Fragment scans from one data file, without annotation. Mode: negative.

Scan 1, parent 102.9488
	87.925 621
	69.951 80
	69.908 83
	69.896 63
	69.024 86
	68.949 47
	68.903 71
	68.896 73
	58.958 999

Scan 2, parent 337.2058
	337.208 788
	190.929 98
	146.939 310
	102.949 286
	96.960 623
	95.952 219
	79.957 999
	58.959 44

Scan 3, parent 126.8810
	126.881 999
	81.014 74
	66.994 74

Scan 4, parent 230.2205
	187.942 874
	186.934 590
	175.942 999
	168.210 62
	157.931 545
	144.924 125
	143.952 72
	142.944 769
	141.936 181
	129.937 886
	116.928 178
	115.921 76
	114.949 61
	113.941 78
	100.934 371
	99.926 519
	97.946 82
	97.867 55
	85.947 215
	84.939 406
	68.946 61
	62.970 60

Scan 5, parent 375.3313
	230.221 999
	70.010 60

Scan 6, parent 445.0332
	445.033 999
	401.043 395
	357.054 70
	293.058 64
	185.019 125
	169.027 24
	157.996 91
	156.989 40
	154.993 20
	142.973 33
	102.976 124
	100.980 39
	99.001 45
	98.984 23
	78.959 17
	67.030 65
	60.975 17

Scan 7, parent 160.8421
	160.842 999
	132.981 12
	97.073 5
	73.029 15
	68.903 111
	61.988 109

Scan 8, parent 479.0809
	418.073 105
	357.422 99
	323.020 892
	253.314 99
	244.896 101
	214.914 101
	169.015 999
	167.020 245
	163.204 97
	159.002 95
	149.010 222
	137.924 103
	96.977 122
	90.998 111
	76.970 129
	64.070 105
	59.967 485

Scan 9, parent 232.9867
	112.986 547
	97.012 999

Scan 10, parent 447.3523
	225.910 699
	151.859 605
	145.863 607
	86.016 999
	85.976 655

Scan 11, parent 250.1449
	237.598 126
	231.070 118
	224.820 118
	220.510 123
	127.534 142
	101.668 118
	94.274 141
	69.381 999
	63.271 127

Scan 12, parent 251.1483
	210.301 636
	172.686 608
	141.918 642
	123.102 589
	102.799 611
	76.559 734
	71.702 999
	58.353 595
	57.879 610
	57.517 619
	56.176 603
	55.682 677

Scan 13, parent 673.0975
	343.025 275
	341.031 131
	323.020 999
	321.023 65
	189.034 84
	181.009 73
	169.027 301
	152.984 92
	98.972 627
	96.976 213
	90.999 132
	78.966 172
	59.967 53

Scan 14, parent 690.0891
	61.988 999

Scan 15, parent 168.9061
	168.906 242
	122.894 150
	100.905 245
	69.009 999

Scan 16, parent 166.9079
	166.908 236
	98.907 277
	69.009 999
	68.902 59

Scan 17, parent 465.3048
	465.305 642
	96.960 999

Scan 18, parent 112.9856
	80.301 144
	73.503 195
	70.117 671
	70.024 999
	69.489 299
	55.209 200
	50.538 178
	50.215 167

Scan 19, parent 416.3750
	362.919 915
	281.248 999
	215.768 752
	127.858 732
	114.968 835
	68.065 791
	59.968 718
	50.980 754

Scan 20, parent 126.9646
	84.074 169
	69.992 999
	62.029 169

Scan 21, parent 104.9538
	98.904 184
	69.943 999
	57.048 202
	50.017 278

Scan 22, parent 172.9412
	131.083 999
